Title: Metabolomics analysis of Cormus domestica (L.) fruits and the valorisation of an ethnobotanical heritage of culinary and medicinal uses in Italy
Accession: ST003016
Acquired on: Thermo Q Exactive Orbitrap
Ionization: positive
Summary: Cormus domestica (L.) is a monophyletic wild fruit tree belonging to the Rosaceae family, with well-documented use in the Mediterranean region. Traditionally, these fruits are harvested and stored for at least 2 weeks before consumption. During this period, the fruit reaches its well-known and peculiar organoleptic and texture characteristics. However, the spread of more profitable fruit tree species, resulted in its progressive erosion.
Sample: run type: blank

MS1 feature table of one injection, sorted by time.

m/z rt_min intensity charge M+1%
210.0885 0.07 1.2e6 - -
189.0044 0.07 4.8e5 - -
411.3974 0.07 1.2e6 1 32
432.8841 0.07 6.6e5 - -
335.2783 0.07 4.6e5 - -
195.9660 0.10 1.7e6 - -
186.0114 0.16 5.9e5 - -
127.0749 0.19 1.2e6 - -
196.1538 0.30 9.6e5 - -
159.1012 0.31 2.7e6 - -
167.9711 0.33 1.6e6 - -
182.0284 0.34 4.9e5 - -
198.1848 0.35 5.3e5 - -
208.0916 0.36 3.2e6 - -
152.1277 0.36 1.9e6 - -
127.0750 0.36 1.8e6 - -
318.2277 0.36 1.5e6 - -
200.2004 0.36 7.1e5 - -
332.2434 0.36 6.6e5 - -
168.1226 0.36 4.9e5 - -
173.0807 0.36 4.3e5 - -
209.0232 0.38 4.6e5 - -
152.9970 0.39 3.1e6 - -
190.0286 0.39 1.7e6 - -
111.0230 0.39 1.7e6 - -
158.0025 0.39 1.2e6 - -
198.9845 0.39 9.2e5 - -
231.0106 0.39 6.7e5 - -
176.0130 0.39 6.7e5 - -
93.0124 0.39 6.2e5 - -
160.0451 0.40 1.4e6 - -
260.9335 0.40 1.2e6 - -
146.0295 0.40 1.2e6 - -
135.9560 0.40 1.0e6 - -
223.0120 0.40 8.4e5 - -
156.0137 0.40 8.2e5 - -
188.0400 0.40 7.6e5 - -
188.9544 0.40 7.5e5 - -
158.9718 0.40 7.5e5 - -
184.9943 0.40 7.5e5 - -
174.0244 0.40 7.5e5 - -
174.0607 0.40 7.4e5 - -
88.9909 0.40 6.4e5 - -
167.9821 0.40 6.1e5 - -
110.0084 0.40 5.5e5 - -
170.9785 0.40 5.3e5 - -
114.9872 0.40 4.5e5 - -
177.0066 0.40 3.2e6 - -
160.9595 0.40 2.7e6 1 14
228.9073 0.40 2.7e6 - -
214.9280 0.40 2.6e6 - -
182.9019 0.40 2.3e6 - -
181.9786 0.40 2.0e6 - -
246.9179 0.40 2.0e6 - -
218.9230 0.40 2.0e6 - -
127.0343 0.40 2.0e6 - -
161.0291 0.40 1.9e6 - -
190.0019 0.40 1.9e6 - -
140.9521 0.40 1.9e6 - -
258.2503 0.40 1.8e6 - -
136.9529 0.40 1.8e6 - -
86.9924 0.40 1.7e6 - -
162.0071 0.40 1.7e6 - -
177.9664 0.40 1.5e6 - -
204.0175 0.40 1.4e6 - -
186.9576 0.40 1.4e6 - -
341.1992 0.40 1.4e6 - -
131.9610 0.40 1.3e6 - -
232.9386 0.40 1.3e6 - -
183.9755 0.40 1.3e6 - -
144.9473 0.40 1.3e6 - -
176.0225 0.40 1.2e6 - -
172.9876 0.40 1.2e6 - -
124.9734 0.40 1.2e6 - -
387.2045 0.40 1.1e6 - -
191.0222 0.40 1.0e6 - -
193.0016 0.40 9.7e5 - -
142.9490 0.40 9.7e5 - -
167.9630 0.40 9.5e5 - -
430.8873 0.40 8.5e5 - -
185.9742 0.40 7.3e5 - -
149.9525 0.40 7.2e5 - -
223.9283 0.40 6.8e5 - -
190.9531 0.40 6.5e5 - -
274.9127 0.40 6.4e5 - -
190.9789 0.40 6.4e5 - -
218.9835 0.40 5.9e5 - -
199.9130 0.40 5.8e5 - -
479.4814 0.40 5.5e5 - -
209.0328 0.40 5.0e5 - -
195.9771 0.40 4.6e5 - -
151.9493 0.40 4.3e5 - -
141.9583 0.41 1.6e6 - -
141.0135 0.41 1.6e6 - -
161.9692 0.41 1.4e6 - -
149.9606 0.41 1.4e6 - -
210.9894 0.41 6.9e5 - -
169.9599 0.41 4.8e5 - -
187.9638 0.41 4.6e5 - -
168.9795 0.41 5.5e5 - -
225.0181 0.43 1.9e6 - -
211.0025 0.43 7.6e5 - -
173.0777 0.43 1.7e6 - -
145.0259 0.43 1.5e6 - -
140.0679 0.43 1.4e6 - -
83.0214 0.43 1.4e6 - -
192.9920 0.43 1.2e6 - -
157.0832 0.43 1.1e6 - -
304.2613 0.43 9.1e5 - -
217.1041 0.43 8.6e5 - -
214.9738 0.43 7.7e5 - -
195.0985 0.43 7.6e5 - -
121.0370 0.43 6.8e5 - -
279.2297 0.43 6.6e5 - -
353.2656 0.43 6.6e5 - -
82.0261 0.43 6.4e5 - -
181.0828 0.43 5.6e5 - -
381.2969 0.43 5.5e5 - -
113.0199 0.43 5.0e5 - -
236.0711 0.43 4.9e5 - -
185.0416 0.43 4.6e5 - -
250.1773 0.43 4.4e5 - -
167.0672 0.43 4.4e5 - -
171.0627 0.43 4.4e5 - -
90.0911 0.44 8.7e5 - -
164.1278 0.45 9.3e5 - -
120.1017 0.45 5.0e5 - -
259.9641 0.46 7.9e5 - -
203.0521 0.46 7.4e5 - -
106.0860 0.46 6.9e5 - -
148.0601 0.46 5.1e5 - -
172.9921 0.46 1.8e6 - -
185.0124 0.46 6.9e5 - -
74.0962 0.47 3.2e6 - -
134.1173 0.47 1.2e6 - -
153.0543 0.47 9.7e5 - -
139.0387 0.47 7.1e5 - -
116.0704 0.48 2.0e6 - -
152.0470 0.48 1.4e6 - -
154.0440 0.48 4.9e5 - -
136.0615 0.48 2.0e6 - -
88.1119 0.48 1.5e6 - -
108.0806 0.49 1.1e6 - -
222.1120 0.49 7.9e5 - -
139.0499 0.49 6.1e5 - -
138.0911 0.49 6.0e5 - -
210.1121 0.49 5.0e5 - -
208.1329 0.50 1.3e6 - -
210.1485 0.50 6.8e5 - -
118.1224 0.50 6.1e5 - -
156.1380 0.50 6.1e5 - -
152.1067 0.50 6.0e5 - -
166.1223 0.50 2.0e6 - -
218.1747 0.50 5.1e5 - -
192.1379 0.50 5.0e5 - -
228.1591 0.50 4.9e5 - -
152.0703 0.50 4.7e5 - -
145.0856 0.51 1.4e6 - -
156.0805 0.51 4.8e5 - -
188.1278 0.51 4.7e5 - -
186.1485 0.51 4.6e5 - -
162.9912 0.51 2.2e6 - -
200.1641 0.51 8.9e5 - -
216.1591 0.51 8.3e5 - -
168.1227 0.51 5.8e5 - -
246.1696 0.51 5.4e5 - -
150.1275 0.51 5.3e5 - -
180.1016 0.51 4.9e5 - -
205.9873 0.52 2.0e6 - -
194.0072 0.52 8.3e5 - -
240.1801 0.52 6.1e5 - -
165.9876 0.52 5.7e5 - -
208.0110 0.52 5.3e5 - -
205.0028 0.53 1.6e6 - -
219.1739 0.53 1.8e6 1 16
127.0751 0.53 1.8e6 - -
177.9802 0.53 1.4e6 - -
232.1539 0.53 4.9e5 - -
162.9911 0.54 2.1e6 - -
126.9812 0.54 9.7e5 - -
144.1380 0.54 8.5e5 - -
180.1591 0.54 6.7e5 - -
190.1434 0.54 5.8e5 - -
128.9794 0.54 4.9e5 - -
136.9893 0.54 2.2e6 - -
136.1118 0.54 2.1e6 - -
171.9788 0.54 2.1e6 - -
118.9788 0.54 2.0e6 - -
182.0287 0.54 1.3e6 - -
175.9882 0.54 9.6e5 - -
171.0331 0.54 9.0e5 - -
146.1536 0.54 8.2e5 - -
181.0378 0.54 6.6e5 - -
192.0081 0.54 6.3e5 - -
175.0253 0.54 6.1e5 - -
232.1903 0.54 5.4e5 - -
135.9816 0.54 5.3e5 - -
230.1747 0.54 4.9e5 - -
151.0049 0.55 1.6e6 - -
197.0103 0.55 1.0e6 - -
172.0323 0.55 8.6e5 - -
79.0752 0.55 7.3e5 - -
145.9896 0.55 5.8e5 - -
154.9553 0.55 5.6e5 - -
182.9847 0.55 1.4e6 - -
158.0122 0.55 1.2e6 - -
173.9770 0.55 9.9e5 - -
127.9791 0.55 4.9e5 - -
180.9790 0.56 4.6e5 - -
146.9800 0.57 4.6e5 - -
144.9818 0.58 9.3e5 - -
192.9792 0.58 6.1e5 - -
284.9995 0.58 5.1e5 - -
177.9922 0.59 6.3e5 - -
127.0750 0.59 1.7e6 - -
214.9877 0.59 6.1e5 - -
217.1064 0.59 4.4e5 - -
158.9629 0.62 1.9e6 - -
159.0128 0.62 1.8e6 - -
186.9806 0.62 1.6e6 - -
157.9632 0.62 1.1e6 - -
160.9596 0.62 1.1e6 - -
190.9872 0.62 7.7e5 - -
159.9615 0.62 5.6e5 - -
289.2733 0.63 1.7e6 1 20
162.9584 0.63 8.4e5 - -
317.3046 0.63 7.9e5 - -
298.2737 0.63 6.0e5 - -
159.9688 0.64 2.5e6 - -
139.0178 0.64 4.5e5 - -
148.9755 0.65 3.1e6 - -
139.0386 0.65 9.3e5 - -
79.0388 0.65 5.4e5 - -
127.0750 0.66 1.8e6 - -
139.0386 0.67 1.2e6 - -
200.9720 0.67 1.1e6 - -
135.9560 0.67 7.1e5 - -
170.9967 0.67 5.2e5 - -
144.9972 0.68 1.2e6 - -
117.9794 0.69 4.5e5 - -
182.9583 0.69 6.9e5 - -
113.0230 0.70 1.2e6 - -
108.9580 0.70 7.8e5 - -
134.9576 0.70 5.2e5 - -
127.0750 0.72 2.3e6 - -
237.1844 0.72 5.3e5 - -
167.0551 0.72 5.1e5 - -
153.0543 0.73 1.6e6 - -
413.4166 0.73 6.0e5 - -
138.9911 0.73 2.1e6 - -
154.9637 0.73 8.3e5 - -
151.9603 0.73 4.4e5 - -
176.9708 0.74 6.7e5 - -
127.0750 0.75 2.1e6 - -
153.0543 0.75 1.4e6 - -
130.9815 0.76 1.3e6 - -
143.9475 0.76 1.3e6 - -
116.9659 0.76 1.1e6 - -
191.9348 0.76 9.5e5 - -
125.9607 0.76 8.0e5 - -
147.9567 0.76 5.3e5 - -
146.9439 0.76 1.9e6 - -
163.9646 0.76 1.3e6 - -
148.9428 0.76 1.3e6 - -
161.9446 0.76 6.0e5 - -
176.9376 0.76 4.4e5 - -
144.9471 0.77 3.3e6 - -
102.9701 0.77 3.2e6 - -
229.2157 0.77 1.4e6 - -
151.0084 0.77 1.2e6 - -
173.1532 0.77 7.8e5 - -
159.1376 0.77 6.1e5 - -
126.9365 0.77 5.7e5 - -
201.1845 0.77 4.5e5 - -
152.9971 0.77 3.0e6 - -
158.9764 0.77 2.6e6 - -
118.9423 0.77 2.3e6 - -
125.0023 0.77 1.1e6 - -
144.9608 0.77 1.1e6 - -
123.0135 0.77 9.4e5 - -
90.9475 0.78 5.4e5 - -
146.9373 0.78 4.4e5 - -
105.0031 0.78 1.7e6 - -
243.2314 0.78 1.5e6 - -
153.0543 0.78 1.4e6 - -
134.9865 0.78 9.0e5 - -
231.9328 0.78 6.5e5 - -
145.9457 0.78 6.0e5 - -
239.2364 0.79 2.3e6 1 18
172.9420 0.79 1.2e6 - -
267.2678 0.79 1.2e6 - -
179.9551 0.79 6.9e5 - -
241.1583 0.79 6.3e5 - -
507.5130 0.79 5.6e5 - -
166.9860 0.80 3.2e6 - -
209.9453 0.80 1.5e6 - -
156.9638 0.80 8.0e5 - -
132.9979 0.80 8.0e5 - -
140.9487 0.80 6.7e5 - -
194.9808 0.80 6.2e5 - -
205.9505 0.80 5.5e5 - -
190.9528 0.80 4.5e5 - -
138.9533 0.80 1.7e6 - -
166.9482 0.80 7.6e5 - -
223.9609 0.80 5.8e5 - -
184.9586 0.80 5.8e5 - -
174.9388 0.80 5.7e5 - -
82.0261 0.81 1.1e6 - -
145.1220 0.81 9.6e5 - -
116.1067 0.81 7.5e5 - -
171.9958 0.81 5.0e5 - -
154.9815 0.81 4.9e5 - -
274.2736 0.81 4.8e5 - -
127.0750 0.81 2.6e6 - -
152.0469 0.81 2.0e6 - -
153.0543 0.81 1.6e6 - -
163.1113 0.81 1.4e6 - -
139.0387 0.81 1.4e6 - -
113.0229 0.81 1.3e6 - -
173.0779 0.81 1.2e6 - -
91.0388 0.81 1.1e6 - -
79.0388 0.81 9.0e5 - -
222.1120 0.81 8.2e5 - -
147.0649 0.81 7.0e5 - -
154.0440 0.81 7.0e5 - -
217.1047 0.81 6.1e5 - -
117.0908 0.81 5.9e5 - -
175.9602 0.82 4.6e5 - -
152.9689 0.83 1.5e6 - -
75.0439 0.83 1.5e6 - -
224.1276 0.83 9.2e5 - -
136.0615 0.83 8.7e5 - -
133.0856 0.83 5.1e5 - -
159.9615 0.83 5.1e5 - -
209.9817 0.83 3.0e6 - -
178.9633 0.83 2.1e6 - -
167.0128 0.83 1.9e6 - -
162.9584 0.83 9.3e5 - -
192.9790 0.83 4.8e5 - -
188.9545 0.83 4.4e5 - -
201.0232 0.84 1.3e6 - -
223.9973 0.84 8.7e5 - -
186.9577 0.84 7.8e5 - -
121.0370 0.84 4.4e5 - -
177.9919 0.84 1.3e6 - -
160.9596 0.84 1.3e6 - -
185.0124 0.84 6.1e5 - -
165.0241 0.85 5.8e5 - -
207.1587 0.86 4.9e5 - -
186.0116 0.87 5.3e5 - -
147.0136 0.87 4.7e5 - -
189.0045 0.87 4.3e5 - -
143.1064 0.88 3.1e6 - -
127.0750 0.88 2.4e6 - -
153.0544 0.88 1.6e6 - -
168.9798 0.88 7.6e5 - -
160.0965 0.88 6.9e5 - -
203.1063 0.88 6.5e5 - -
242.2473 0.88 4.7e5 - -
194.0073 0.88 4.6e5 - -
137.0292 0.89 5.2e5 - -
127.0750 0.90 2.6e6 - -
183.1013 0.90 2.3e6 - -
289.2733 0.90 1.5e6 - -
157.9632 0.90 1.1e6 - -
339.3446 0.90 9.0e5 - -
221.1169 0.90 4.8e5 - -
533.5284 0.90 4.7e5 - -
234.1615 0.90 4.6e5 - -
181.0284 0.91 2.2e6 - -
179.9916 0.91 5.1e5 - -
175.9882 0.91 4.9e5 - -
172.9783 0.91 2.9e6 - -
153.0068 0.91 1.2e6 - -
173.9770 0.92 5.8e5 - -
127.0750 0.95 2.4e6 - -
535.5443 0.95 5.8e5 - -
195.0173 0.97 4.5e5 - -
217.1057 0.98 5.2e5 - -
124.0966 0.98 2.8e6 - -
152.1278 0.98 2.4e6 - -
181.0016 1.00 1.3e6 - -
167.0223 1.00 5.2e5 - -
194.1173 1.00 3.2e6 - -
127.0751 1.00 2.7e6 - -
127.0751 1.03 2.7e6 - -
153.0544 1.04 1.4e6 - -
139.0387 1.04 1.1e6 - -
172.9779 1.05 2.3e6 - -
139.0386 1.07 1.1e6 - -
127.0751 1.07 2.5e6 - -
217.1060 1.07 5.1e5 - -
180.1591 1.08 4.4e5 - -
139.0386 1.09 1.1e6 - -
317.3047 1.09 1.2e6 - -
127.0750 1.13 3.1e6 - -
153.0544 1.13 1.8e6 - -
190.1257 1.13 1.6e6 - -
139.0386 1.13 1.4e6 - -
277.1794 1.13 8.5e5 - -
